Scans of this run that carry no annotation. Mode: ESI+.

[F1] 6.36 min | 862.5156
86.097	161
91.930	46
125.000	113
184.074	999
862.515	135

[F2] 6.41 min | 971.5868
86.097	224
91.930	389
125.000	182
184.074	999
185.078	57
897.509	172
971.572	881

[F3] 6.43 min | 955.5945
86.097	92
91.928	59
91.934	65
125.000	28
184.074	343
219.175	123
254.091	16
259.170	21
279.856	16
301.179	28
369.208	77
443.243	16
677.408	63
703.419	24
862.461	15
865.124	15
882.839	14
955.594	999

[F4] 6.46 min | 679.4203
59.061	203
67.974	29
71.050	32
76.067	32
84.970	35
91.932	53
157.023	34
431.087	37
622.616	40
643.926	40
657.061	38
679.418	999

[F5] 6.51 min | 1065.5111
86.097	43
91.930	51
132.905	999
184.074	123
1065.507	138

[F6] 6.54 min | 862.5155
86.097	192
125.000	78
184.074	999
862.514	111

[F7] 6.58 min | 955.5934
86.097	101
125.000	51
184.074	438
185.078	19
219.175	74
259.171	20
301.178	45
369.205	58
427.249	19
443.242	28
677.404	54
703.424	22
955.594	999

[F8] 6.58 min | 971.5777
86.097	206
91.933	48
125.000	138
184.074	999
185.077	71
219.176	44
369.206	47
897.514	122
898.519	77
938.586	64
971.571	608

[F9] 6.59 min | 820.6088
86.097	201
91.930	63
125.000	101
184.074	999
784.593	52
802.600	91

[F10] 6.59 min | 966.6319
86.097	128
125.000	69
163.040	136
163.112	46
184.074	556
203.107	179
219.102	241
219.175	73
259.170	999
260.174	122
930.531	42

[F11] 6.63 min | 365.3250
63.043	13
81.053	31
88.113	13
91.928	13
91.933	9
98.063	9
99.064	147
157.144	7
196.085	6
347.314	24
365.325	999

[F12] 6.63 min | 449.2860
59.061	239
90.977	701
149.024	174
150.027	92
381.298	999
382.302	194

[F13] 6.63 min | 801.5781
184.074	43
323.226	249
341.237	999
342.240	106
359.248	306
360.251	41
397.264	64
415.274	73
443.269	396
444.272	58
663.528	52
755.577	46

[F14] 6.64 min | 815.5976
56.966	42
86.097	60
91.933	45
184.074	115
323.226	244
341.237	999
342.241	124
359.247	354
360.251	55
397.265	76
415.274	78
457.285	482
458.286	84
631.490	106
632.491	74

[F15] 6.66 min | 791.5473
86.097	57
184.074	306
323.226	264
324.230	41
341.237	999
342.240	105
359.247	348
397.264	90
415.274	135
433.242	95
663.523	76
681.532	70
755.568	88
756.572	43

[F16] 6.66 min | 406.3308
99.064	101
365.325	999
366.329	179
406.330	81

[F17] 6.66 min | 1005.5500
86.097	88
91.932	72
125.000	52
184.074	247
706.366	45
969.572	999
970.575	423

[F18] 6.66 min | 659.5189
89.060	49
104.108	107
301.212	999
302.215	110
381.298	159

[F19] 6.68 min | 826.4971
65.065	37
86.097	64
88.998	235
91.929	291
91.935	79
125.000	42
184.073	388
329.244	781
345.778	50
432.193	274
450.206	48
476.219	68
826.502	999

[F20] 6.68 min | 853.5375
91.933	131
131.002	106
149.012	128
184.074	160
228.969	280
246.980	315
323.227	98
341.237	359
342.242	53
359.248	154
378.289	77
378.789	62
495.233	999
495.340	51
495.836	60
496.235	115
853.548	83

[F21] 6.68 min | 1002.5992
86.097	54
184.074	129
203.108	69
259.170	328
260.174	86
643.294	999
644.297	667
645.299	91

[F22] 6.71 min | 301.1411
102.092	33
106.066	161
164.921	44
181.781	35
210.980	40
301.142	999

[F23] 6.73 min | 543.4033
57.071	14
71.087	14
104.108	13
109.102	9
142.940	8
147.065	10
184.074	13
184.986	8
220.150	8
386.269	9
395.205	10
543.403	999

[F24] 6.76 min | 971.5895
86.097	218
125.000	121
184.074	999
185.077	79
219.175	75
301.179	58
369.204	56
858.443	59
869.513	68
896.508	73
897.513	282
898.520	124
915.512	53
923.562	49
938.586	158
939.585	51
971.586	505

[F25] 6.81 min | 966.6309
86.097	189
125.000	121
163.039	140
184.074	949
203.107	161
219.102	172
219.174	53
259.170	999
260.173	87

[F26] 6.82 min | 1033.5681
86.097	82
91.930	73
184.074	356
301.142	72
413.267	856
414.269	133
643.293	999
644.298	256

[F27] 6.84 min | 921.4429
86.097	42
91.932	186
184.074	342
301.141	392
643.294	999
644.298	238

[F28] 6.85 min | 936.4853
86.097	245
125.000	171
184.074	999
936.485	256

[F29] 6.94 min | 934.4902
86.097	303
91.932	58
125.000	130
184.074	999
934.486	189

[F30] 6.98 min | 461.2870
59.061	999
91.930	44
138.001	47
156.011	149
197.038	125

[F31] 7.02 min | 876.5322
86.097	206
125.001	119
184.074	999
876.522	131

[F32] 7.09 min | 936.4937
86.097	231
91.930	139
125.000	121
184.074	999
185.078	49
936.493	176

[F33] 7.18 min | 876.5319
86.097	175
91.930	76
125.000	121
184.074	999
876.523	143

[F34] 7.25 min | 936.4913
86.097	269
91.930	207
125.000	141
184.074	999
936.496	176

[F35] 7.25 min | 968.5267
86.097	185
125.000	124
184.074	999
259.170	78

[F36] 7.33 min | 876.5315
86.097	169
91.931	83
125.000	111
184.074	999
876.521	89

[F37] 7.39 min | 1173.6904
91.929	144
219.176	36
235.905	18
804.432	21
827.566	22
894.241	24
955.841	21
961.575	19
1145.697	107
1173.688	999

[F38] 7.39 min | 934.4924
86.097	241
91.929	86
91.935	46
125.000	98
184.074	999
898.505	49
934.488	157

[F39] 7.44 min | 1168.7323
91.932	137
203.108	227
219.102	58
219.174	47
259.170	999
260.173	99

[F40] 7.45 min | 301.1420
91.929	10
93.058	9
102.092	39
106.065	45
164.921	44
238.959	8
278.327	9
287.317	8
301.142	999

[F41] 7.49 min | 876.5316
86.097	189
125.000	103
184.074	999
876.529	121

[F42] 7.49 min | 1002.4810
86.097	262
125.000	116
184.074	999
198.089	41
1002.485	313

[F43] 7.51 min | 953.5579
86.097	289
91.932	235
125.000	146
184.074	999
379.783	55
381.315	55
417.691	51
624.366	57
683.357	56
953.555	628

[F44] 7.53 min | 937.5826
86.097	257
91.930	101
125.000	117
184.074	999
219.175	83
259.170	84
937.590	440

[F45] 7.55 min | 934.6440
83.050	376
86.097	251
91.930	263
107.050	553
125.000	70
149.060	246
159.081	57
163.112	889
184.074	999
219.175	618
259.170	299
260.173	202
415.175	799
416.181	70
471.239	480
527.303	607
528.302	121
563.230	115
583.365	56
619.291	70
637.302	156
675.352	199
693.366	335
694.362	69
731.417	240
732.416	61
749.429	390
750.429	157

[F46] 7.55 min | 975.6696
86.097	237
91.927	56
91.933	190
125.000	78
184.074	999
185.077	49

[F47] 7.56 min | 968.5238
86.097	223
91.932	133
125.000	99
184.074	999
259.169	95
968.510	114

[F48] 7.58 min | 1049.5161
86.097	44
91.929	55
132.905	999
184.074	155
1049.515	146

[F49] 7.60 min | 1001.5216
84.912	999
86.097	84
91.930	51
125.000	40
184.074	322
1001.517	278

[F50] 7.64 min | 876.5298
86.097	184
125.000	98
184.074	999
876.531	119

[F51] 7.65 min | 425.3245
59.061	42
88.113	999
89.116	108
425.325	363

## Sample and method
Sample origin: Homo sapiens
MS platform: Q-Exactive
Preparation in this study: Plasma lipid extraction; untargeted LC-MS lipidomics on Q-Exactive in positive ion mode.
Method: positive mode LC-MS, Q-Exactive
Clinical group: normal control
Material: plasma
Study: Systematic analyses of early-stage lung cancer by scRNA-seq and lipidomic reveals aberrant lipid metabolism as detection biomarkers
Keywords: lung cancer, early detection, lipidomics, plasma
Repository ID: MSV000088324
